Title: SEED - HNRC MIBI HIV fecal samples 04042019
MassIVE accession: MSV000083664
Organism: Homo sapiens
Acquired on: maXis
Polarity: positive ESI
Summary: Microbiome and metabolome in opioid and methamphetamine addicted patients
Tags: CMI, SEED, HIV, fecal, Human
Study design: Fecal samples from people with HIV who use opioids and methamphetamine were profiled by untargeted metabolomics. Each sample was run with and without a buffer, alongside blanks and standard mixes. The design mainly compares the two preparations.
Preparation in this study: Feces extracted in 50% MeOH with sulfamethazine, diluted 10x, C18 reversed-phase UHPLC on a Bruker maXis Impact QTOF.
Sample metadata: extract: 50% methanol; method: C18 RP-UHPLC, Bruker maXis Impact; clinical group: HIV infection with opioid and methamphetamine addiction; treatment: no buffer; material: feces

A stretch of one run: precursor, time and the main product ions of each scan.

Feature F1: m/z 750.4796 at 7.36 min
#M/Z	I(rel)
343.2182	0.075
605.3986	0.048
750.4760	1.000

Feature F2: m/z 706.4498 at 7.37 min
#M/Z	I(rel)
581.3585	0.022
706.4521	1.000

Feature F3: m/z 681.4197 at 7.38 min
#M/Z	I(rel)
233.1986	0.014
681.4189	1.000

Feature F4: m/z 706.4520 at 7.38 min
#M/Z	I(rel)
147.0808	0.020
581.3664	0.054
706.4499	1.000

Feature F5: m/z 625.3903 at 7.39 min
#M/Z	I(rel)
393.9725	0.023
455.9879	0.032
475.9969	0.028
477.9925	0.043
540.0056	0.120
541.0092	0.032
558.0173	0.046
622.0291	1.000
623.0322	0.268
625.3929	0.065

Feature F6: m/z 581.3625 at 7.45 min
#M/Z	I(rel)
579.3371	0.051
579.3882	0.175
581.3688	1.000

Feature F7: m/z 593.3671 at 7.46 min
#M/Z	I(rel)
593.3693	1.000

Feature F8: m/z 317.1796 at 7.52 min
#M/Z	I(rel)
105.0016	0.045
110.9762	0.104
185.0480	0.051
209.0894	0.040
245.1040	0.065
261.1186	0.040
267.1304	0.040
279.1279	0.060
317.1801	1.000

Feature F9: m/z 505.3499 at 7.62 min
#M/Z	I(rel)
83.0109	0.054
90.9762	0.032
111.0438	0.064
127.0382	0.077
156.0741	0.089
188.0712	0.044
199.0954	0.091
215.0897	0.031
449.2842	0.047
505.3514	1.000

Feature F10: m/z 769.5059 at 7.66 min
#M/Z	I(rel)
769.5087	1.000

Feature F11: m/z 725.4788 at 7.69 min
#M/Z	I(rel)
128.9545	0.022
725.4792	1.000

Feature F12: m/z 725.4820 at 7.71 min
#M/Z	I(rel)
722.5196	0.008
725.4817	1.000

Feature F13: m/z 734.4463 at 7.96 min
#M/Z	I(rel)
80.9463	0.042
325.2118	0.051
455.2637	0.042
679.3666	0.037
734.4494	1.000

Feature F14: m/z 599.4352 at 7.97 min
#M/Z	I(rel)
319.1948	0.738
320.1970	0.159
325.2124	0.054
337.2055	1.000
338.2087	0.207
339.2117	0.041
355.2149	0.125
356.2210	0.028

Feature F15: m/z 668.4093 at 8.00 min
#M/Z	I(rel)
89.0600	0.042
243.1231	0.022
325.2142	0.045
668.4111	1.000

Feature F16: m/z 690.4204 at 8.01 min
#M/Z	I(rel)
325.2093	0.055
690.4251	1.000

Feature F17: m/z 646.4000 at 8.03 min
#M/Z	I(rel)
133.0872	0.026
319.1929	0.017
644.0230	0.020
646.3974	1.000

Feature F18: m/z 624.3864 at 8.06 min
#M/Z	I(rel)
393.9709	0.025
455.9896	0.026
475.9939	0.025
477.9904	0.044
540.0072	0.125
558.0177	0.044
622.0290	1.000
624.3849	0.052

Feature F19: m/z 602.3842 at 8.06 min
#M/Z	I(rel)
128.9526	0.312
319.1948	0.585
325.2102	0.469
337.2057	1.000

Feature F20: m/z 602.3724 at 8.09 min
#M/Z	I(rel)
128.9556	0.029
319.1901	0.061
320.2010	0.033
325.2127	0.088
337.2037	0.090
485.3589	0.029
602.3715	1.000

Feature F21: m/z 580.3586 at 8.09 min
#M/Z	I(rel)
519.2593	0.030
580.3597	1.000

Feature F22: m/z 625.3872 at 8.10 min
#M/Z	I(rel)
393.9714	0.028
455.9894	0.028
475.9936	0.028
477.9879	0.047
540.0074	0.130
541.0087	0.024
558.0173	0.036
622.0289	1.000
623.0323	0.266
625.3936	0.034

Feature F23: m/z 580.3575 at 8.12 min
#M/Z	I(rel)
128.9526	0.109
580.3591	1.000

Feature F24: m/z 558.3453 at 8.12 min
#M/Z	I(rel)
128.9521	0.064
558.3446	1.000

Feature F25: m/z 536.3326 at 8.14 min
#M/Z	I(rel)
497.2840	0.066
536.3328	1.000

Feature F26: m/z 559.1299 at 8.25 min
#M/Z	I(rel)
128.9565	0.018
207.0302	0.015
301.2127	0.036
355.0709	0.029
356.0696	0.025
357.0695	0.021
358.0651	0.015
559.1307	1.000

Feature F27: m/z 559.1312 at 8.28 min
#M/Z	I(rel)
80.9488	0.037
559.1298	1.000

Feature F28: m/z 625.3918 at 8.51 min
#M/Z	I(rel)
393.9713	0.024
455.9884	0.021
475.9948	0.024
477.9879	0.036
540.0052	0.116
541.0072	0.027
558.0141	0.037
622.0282	1.000
623.0313	0.244
625.3943	0.042

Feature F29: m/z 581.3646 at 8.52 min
#M/Z	I(rel)
184.8911	0.106
397.3678	0.055
581.3646	1.000

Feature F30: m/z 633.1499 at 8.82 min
#M/Z	I(rel)
223.0630	0.029
268.9998	0.015
287.0117	0.020
329.2500	0.018
355.0695	0.035
356.0734	0.024
357.0695	0.049
358.0614	0.021
359.0646	0.016
633.1490	1.000

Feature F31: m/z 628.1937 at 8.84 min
#M/Z	I(rel)
223.0657	0.111
267.0017	0.131
281.0519	0.198
285.0109	0.136
299.0641	0.190
355.0691	0.234
356.0709	0.153
371.0975	0.099
625.3914	1.000
626.3934	0.388

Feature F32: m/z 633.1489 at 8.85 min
#M/Z	I(rel)
357.0690	0.065
633.1465	1.000

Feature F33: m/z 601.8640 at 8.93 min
#M/Z	I(rel)
80.9489	0.071
184.8894	0.086
598.4662	0.070
601.8663	1.000

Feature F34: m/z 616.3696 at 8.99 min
#M/Z	I(rel)
331.9504	0.129
393.9737	0.127
413.9795	0.146
415.9700	0.141
455.9833	0.164
475.9951	0.219
477.9929	0.279
540.0063	0.541
558.0150	0.157
616.3712	1.000

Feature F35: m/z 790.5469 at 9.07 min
#M/Z	I(rel)
284.8167	0.014
285.8122	0.012
342.7742	0.017
346.7904	0.013
790.5443	1.000

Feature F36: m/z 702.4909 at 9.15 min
#M/Z	I(rel)
80.9480	0.012
164.9246	0.013
184.8911	0.017
284.8287	0.014
306.2898	0.013
702.4931	1.000

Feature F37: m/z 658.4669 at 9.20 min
#M/Z	I(rel)
105.0696	0.025
284.8117	0.024
380.3304	0.031
658.4655	1.000

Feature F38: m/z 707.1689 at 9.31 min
#M/Z	I(rel)
184.8905	0.046
284.8085	0.025
355.0734	0.032
357.0719	0.042
707.1700	1.000

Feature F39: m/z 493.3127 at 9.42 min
#M/Z	I(rel)
80.9496	0.079
184.8867	0.179
491.3018	0.052
493.3144	1.000

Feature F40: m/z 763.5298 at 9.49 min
#M/Z	I(rel)
342.7711	0.020
446.7187	0.019
760.5193	0.022
763.5344	1.000

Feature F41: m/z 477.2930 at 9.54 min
#M/Z	I(rel)
80.9481	0.114
91.0559	0.075
184.8879	0.177
253.0425	1.000
254.0488	0.122
307.1081	0.065
309.1046	0.554
310.1088	0.186
363.1769	0.071
365.1685	0.251

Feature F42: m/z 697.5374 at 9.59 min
#M/Z	I(rel)
173.1354	0.037
215.1813	0.038
323.2578	0.113
339.2615	0.080
342.7803	0.041
397.2765	0.029
400.7357	0.031
414.2991	0.202
415.3001	0.063
697.5354	1.000

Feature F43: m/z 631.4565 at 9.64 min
#M/Z	I(rel)
184.8901	0.108
300.8059	0.047
631.4575	1.000

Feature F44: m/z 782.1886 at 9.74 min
#M/Z	I(rel)
138.9067	0.015
167.0557	0.015
184.8878	0.013
216.9265	0.022
284.8137	0.020
344.7715	0.014
357.0665	0.028
782.1880	1.000

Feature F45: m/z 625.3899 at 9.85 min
#M/Z	I(rel)
393.9708	0.036
455.9879	0.025
475.9949	0.029
477.9908	0.058
540.0062	0.125
541.0104	0.023
558.0175	0.043
622.0291	1.000
623.0315	0.258
625.3912	0.065

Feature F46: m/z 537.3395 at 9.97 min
#M/Z	I(rel)
80.9448	0.030
135.1195	0.034
184.8899	0.098
206.8928	0.029
242.8471	0.038
256.2649	0.045
282.2319	0.032
282.2815	0.293
299.3094	0.093
537.3390	1.000

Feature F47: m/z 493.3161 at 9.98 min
#M/Z	I(rel)
158.9641	0.046
184.8885	0.127
187.0383	0.063
242.8495	0.080
252.8740	0.045
318.7926	0.042
493.3150	1.000

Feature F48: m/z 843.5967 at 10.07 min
#M/Z	I(rel)
216.9224	0.061
218.9223	0.065
397.2740	0.218
398.2690	0.071
675.4940	0.167
676.4979	0.107
677.5098	1.000
678.5181	0.458
679.5500	0.064
843.5964	0.883

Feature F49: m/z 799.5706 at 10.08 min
#M/Z	I(rel)
158.9668	0.006
184.8910	0.007
400.7325	0.007
635.4760	0.007
738.4947	0.006
799.5715	1.000

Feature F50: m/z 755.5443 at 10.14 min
#M/Z	I(rel)
90.9760	0.007
158.9632	0.008
184.8883	0.010
216.9280	0.012
352.8990	0.007
419.2589	0.011
699.4894	0.020
700.4988	0.012
755.5438	1.000

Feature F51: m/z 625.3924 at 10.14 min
#M/Z	I(rel)
475.9944	0.022
477.9889	0.049
540.0073	0.122
541.0090	0.027
558.0189	0.042
622.0292	1.000
623.0324	0.250
625.3924	0.083

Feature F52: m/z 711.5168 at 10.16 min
#M/Z	I(rel)
158.9637	0.005
208.8926	0.005
216.9238	0.005
226.9491	0.007
709.1655	0.010
711.5172	1.000

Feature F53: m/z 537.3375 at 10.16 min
#M/Z	I(rel)
128.9545	0.045
184.8868	0.082
225.0459	0.037
262.2521	0.033
281.2917	0.040
282.2798	0.263
283.2823	0.039
284.8179	0.041
299.3077	0.063
537.3399	1.000

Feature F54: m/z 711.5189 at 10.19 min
#M/Z	I(rel)
158.9648	0.008
216.9262	0.010
708.1763	0.006
711.5169	1.000

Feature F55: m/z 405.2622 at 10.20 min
#M/Z	I(rel)
405.1729	0.102
405.2630	1.000

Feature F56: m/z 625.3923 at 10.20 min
#M/Z	I(rel)
393.9725	0.032
455.9890	0.026
475.9969	0.029
477.9904	0.044
540.0073	0.130
541.0126	0.026
558.0142	0.046
622.0288	1.000
623.0322	0.250
625.3922	0.089

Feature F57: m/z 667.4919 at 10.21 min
#M/Z	I(rel)
80.9475	0.009
107.9658	0.005
184.8897	0.007
284.8148	0.005
555.3682	0.009
667.4908	1.000

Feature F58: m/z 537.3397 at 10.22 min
#M/Z	I(rel)
80.9484	0.064
184.8870	0.027
208.8932	0.029
216.9241	0.032
264.2737	0.029
281.3005	0.051
282.2806	0.302
283.2816	0.051
299.3053	0.068
537.3391	1.000

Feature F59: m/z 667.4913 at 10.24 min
#M/Z	I(rel)
206.8934	0.006
218.9171	0.005
323.1947	0.005
555.3667	0.009
667.4916	1.000

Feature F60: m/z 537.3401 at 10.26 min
#M/Z	I(rel)
184.8864	0.036
190.9057	0.027
242.8460	0.032
262.2552	0.053
281.2932	0.048
282.2783	0.230
283.2799	0.051
299.3115	0.056
318.7964	0.032
537.3395	1.000

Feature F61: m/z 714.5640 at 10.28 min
#M/Z	I(rel)
184.8897	0.186
215.1829	0.204
216.9255	0.204
339.2704	0.345
414.2974	1.000
415.3074	0.271
457.3610	0.186
485.3593	0.173
486.3656	0.147
711.5206	0.431

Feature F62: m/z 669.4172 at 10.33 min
#M/Z	I(rel)
158.9646	0.045
161.1366	0.054
216.9239	0.060
226.9519	0.037
284.8170	0.078
339.2647	0.038
667.4869	0.146
669.4181	1.000

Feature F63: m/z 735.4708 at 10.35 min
#M/Z	I(rel)
80.9496	0.079
82.9433	0.044
216.9229	0.041
419.2574	0.126
458.2640	0.048
677.5106	0.238
678.5179	0.098
699.4924	1.000
700.4984	0.514
701.5005	0.161

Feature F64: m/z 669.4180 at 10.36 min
#M/Z	I(rel)
80.9479	0.039
147.1157	0.035
158.9673	0.031
216.9230	0.047
339.2747	0.033
414.2996	0.080
415.3006	0.031
667.4981	0.133
669.4211	1.000

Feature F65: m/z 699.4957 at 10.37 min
#M/Z	I(rel)
226.9500	0.047
321.2593	0.088
325.2112	0.067
340.2703	0.055
401.2503	0.068
414.3037	0.144
419.2546	0.257
637.4801	0.094
638.4823	0.066
699.4915	1.000

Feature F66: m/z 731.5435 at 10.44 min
#M/Z	I(rel)
80.9488	0.096
419.2503	0.061
699.4920	0.156
728.4822	0.048
731.5433	1.000

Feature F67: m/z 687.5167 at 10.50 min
#M/Z	I(rel)
96.9200	0.034
216.9225	0.125
685.4350	0.129
687.5166	1.000

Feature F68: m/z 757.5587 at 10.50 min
#M/Z	I(rel)
158.9651	0.021
226.9495	0.023
413.2037	0.021
419.2549	0.095
420.2592	0.021
699.4793	0.030
701.5061	0.048
757.5594	1.000

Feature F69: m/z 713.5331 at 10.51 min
#M/Z	I(rel)
216.9234	0.009
713.5328	1.000

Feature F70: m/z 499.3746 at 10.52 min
#M/Z	I(rel)
80.9499	0.041
133.0238	0.871
134.0250	0.066
158.9655	0.077
184.8889	0.054
226.9504	0.062
411.3203	0.084
412.3285	0.043
499.3729	1.000

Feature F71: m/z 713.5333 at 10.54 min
#M/Z	I(rel)
90.9793	0.017
158.9620	0.026
216.9241	0.068
226.9522	0.018
282.2791	0.014
499.3730	0.016
675.5055	0.014
713.5333	1.000

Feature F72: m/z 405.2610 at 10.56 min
#M/Z	I(rel)
90.9789	0.082
184.8893	0.070
293.1333	0.053
405.2608	1.000

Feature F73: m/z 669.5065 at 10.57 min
#M/Z	I(rel)
669.4216	0.125
669.5060	1.000

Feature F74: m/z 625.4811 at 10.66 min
#M/Z	I(rel)
393.9740	0.039
413.9751	0.032
455.9908	0.034
475.9980	0.030
477.9861	0.043
540.0080	0.113
558.0194	0.043
622.0291	1.000
623.0352	0.263
625.4814	0.925

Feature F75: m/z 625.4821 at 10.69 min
#M/Z	I(rel)
393.9738	0.033
413.9746	0.039
455.9854	0.032
475.9943	0.041
477.9884	0.053
540.0071	0.169
558.0200	0.033
622.0291	1.000
623.0308	0.264
625.4794	0.223

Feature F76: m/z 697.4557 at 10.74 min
#M/Z	I(rel)
80.9493	0.195
82.9444	0.080
200.9509	0.076
226.9503	0.045
639.4968	1.000
640.5007	0.277
641.4982	0.041

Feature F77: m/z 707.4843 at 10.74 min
#M/Z	I(rel)
216.9212	0.026
226.9540	0.062
303.2341	0.052
359.2527	0.038
360.2560	0.026
513.3928	0.039
639.4941	1.000
640.5009	0.484
641.5069	0.149
642.5225	0.029

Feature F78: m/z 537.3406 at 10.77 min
#M/Z	I(rel)
200.9541	0.037
216.9237	0.045
281.2949	0.027
282.2808	0.194
283.2852	0.042
284.2953	0.040
299.3055	0.041
499.2809	0.027
522.5237	0.026
537.3409	1.000

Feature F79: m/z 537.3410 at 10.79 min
#M/Z	I(rel)
80.9460	0.023
90.9770	0.026
128.9546	0.032
216.9212	0.028
256.2701	0.029
282.2792	0.139
283.2796	0.046
285.0074	0.020
299.3131	0.020
537.3404	1.000

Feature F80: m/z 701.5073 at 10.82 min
#M/Z	I(rel)
80.9480	0.038
90.9758	0.027
216.9212	0.045
226.9528	0.101
327.2266	0.028
355.0706	0.027
401.2500	0.022
419.2539	0.365
420.2592	0.085
701.5092	1.000

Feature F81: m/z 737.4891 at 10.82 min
#M/Z	I(rel)
80.9485	0.150
419.2536	0.109
675.5004	0.081
676.4911	0.106
679.5276	0.203
680.5267	0.067
701.5085	1.000
702.5133	0.421
703.5151	0.077
735.4709	0.064

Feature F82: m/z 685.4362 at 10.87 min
#M/Z	I(rel)
685.4363	1.000

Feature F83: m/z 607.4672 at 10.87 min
#M/Z	I(rel)
325.2122	0.924
326.2140	0.246
327.2281	1.000
328.2287	0.212
607.4670	0.763

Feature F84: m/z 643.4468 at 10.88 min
#M/Z	I(rel)
216.9182	0.041
325.2117	0.755
326.2150	0.145
327.2274	0.639
328.2313	0.145
585.4852	0.227
586.4746	0.052
607.4686	1.000
608.4739	0.455
609.4702	0.046

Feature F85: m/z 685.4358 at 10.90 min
#M/Z	I(rel)
685.4360	1.000

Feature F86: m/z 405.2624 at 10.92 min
#M/Z	I(rel)
132.9863	0.065
184.8896	0.047
405.2611	1.000

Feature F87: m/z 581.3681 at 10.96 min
#M/Z	I(rel)
80.9486	0.026
90.9770	0.049
216.9225	0.085
218.9214	0.045
226.9530	0.027
527.4070	0.056
581.3654	1.000

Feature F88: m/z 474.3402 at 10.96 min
#M/Z	I(rel)
132.9883	0.017
200.9526	0.027
208.0427	0.090
209.0482	0.020
210.0531	0.018
471.3288	0.046
472.3345	0.032
474.3411	1.000

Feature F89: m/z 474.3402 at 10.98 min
#M/Z	I(rel)
132.9877	0.014
184.8916	0.019
208.0432	0.130
209.0484	0.060
471.3292	0.043
474.3406	1.000

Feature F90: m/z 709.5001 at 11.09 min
#M/Z	I(rel)
90.9770	0.106
216.9245	0.047
226.9515	0.049
641.5106	1.000
642.5145	0.581
643.5214	0.104
707.1713	0.046

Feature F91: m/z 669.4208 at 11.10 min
#M/Z	I(rel)
158.9624	0.064
218.9190	0.044
226.9523	0.141
669.4190	1.000

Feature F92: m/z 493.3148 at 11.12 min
#M/Z	I(rel)
90.9776	0.038
158.9647	0.056
493.3143	1.000

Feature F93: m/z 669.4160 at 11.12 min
#M/Z	I(rel)
90.9775	0.031
158.9660	0.085
216.9226	0.039
218.9206	0.034
226.9547	0.160
667.4036	0.027
667.5385	0.047
669.4202	1.000

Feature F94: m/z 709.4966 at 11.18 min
#M/Z	I(rel)
158.9641	0.027
200.9527	0.035
641.4282	0.033
641.5107	1.000
642.5157	0.511
642.5975	0.026
643.5139	0.113
707.1778	0.049

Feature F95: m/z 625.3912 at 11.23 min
#M/Z	I(rel)
226.9518	0.029
393.9702	0.056
455.9862	0.031
477.9924	0.041
540.0052	0.106
541.0114	0.038
558.0157	0.036
622.0297	1.000
623.0314	0.207
625.3917	0.351

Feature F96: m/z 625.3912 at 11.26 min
#M/Z	I(rel)
158.9639	0.025
226.9510	0.030
393.9719	0.030
475.9951	0.035
477.9909	0.038
540.0071	0.129
558.0227	0.048
622.0298	1.000
623.0316	0.261
625.3920	0.356

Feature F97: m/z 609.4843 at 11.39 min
#M/Z	I(rel)
327.2278	1.000
328.2318	0.223
329.2339	0.024
609.4828	0.368

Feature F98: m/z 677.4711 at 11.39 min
#M/Z	I(rel)
158.9635	0.026
216.9194	0.049
226.9528	0.027
327.2282	0.940
328.2336	0.193
559.5095	0.037
609.4850	1.000
610.4854	0.494
611.4892	0.074
675.4637	0.029

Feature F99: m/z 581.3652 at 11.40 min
#M/Z	I(rel)
299.3179	0.021
301.2124	0.249
302.2150	0.055
327.2271	0.484
328.2297	0.070
579.3586	0.026
579.4821	0.026
581.3680	1.000

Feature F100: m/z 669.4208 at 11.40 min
#M/Z	I(rel)
90.9770	0.057
158.9635	0.040
226.9505	0.096
327.2278	0.723
328.2302	0.097
609.4847	0.665
610.4897	0.221
669.4186	1.000

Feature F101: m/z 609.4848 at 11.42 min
#M/Z	I(rel)
327.2277	1.000
328.2321	0.253
609.4836	0.422

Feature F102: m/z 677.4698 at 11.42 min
#M/Z	I(rel)
82.9480	0.039
158.9632	0.041
200.9527	0.053
216.9240	0.062
226.9526	0.068
327.2278	0.819
328.2338	0.109
609.4822	1.000
610.4852	0.394
611.4930	0.051

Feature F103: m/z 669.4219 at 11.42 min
#M/Z	I(rel)
158.9656	0.137
200.9560	0.035
226.9508	0.230
327.2254	0.249
328.2340	0.077
609.4828	0.201
610.4921	0.091
669.4197	1.000

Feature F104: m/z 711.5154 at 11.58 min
#M/Z	I(rel)
90.9768	0.079
193.0069	0.022
226.9576	0.047
327.2250	0.026
643.5257	1.000
644.4672	0.031
644.5300	0.509
645.5287	0.088
646.5308	0.025
709.9827	0.031

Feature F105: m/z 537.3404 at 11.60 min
#M/Z	I(rel)
90.9781	0.026
281.2973	0.056
282.2802	0.304
283.2823	0.059
299.3067	0.084
537.3417	1.000

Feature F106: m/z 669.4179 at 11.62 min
#M/Z	I(rel)
90.9763	0.050
158.9649	0.128
226.9521	0.205
283.2639	0.034
299.1297	0.034
667.4167	0.038
669.4174	1.000

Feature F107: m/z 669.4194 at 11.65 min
#M/Z	I(rel)
90.9772	0.038
158.9638	0.198
216.9222	0.033
226.9507	0.238
669.4192	1.000

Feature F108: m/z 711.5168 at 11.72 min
#M/Z	I(rel)
158.9647	0.033
339.2866	0.053
643.5257	1.000
644.5300	0.565
645.5328	0.129
708.4769	0.036
709.1578	0.045

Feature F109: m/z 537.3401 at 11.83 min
#M/Z	I(rel)
158.9639	0.040
171.0658	0.031
282.2826	0.182
283.2824	0.067
535.3328	0.030
537.3392	1.000

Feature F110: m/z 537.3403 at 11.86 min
#M/Z	I(rel)
64.9783	0.032
90.9760	0.037
200.9547	0.064
256.2663	0.033
282.2796	0.211
283.2776	0.046
299.3073	0.045
537.3409	1.000
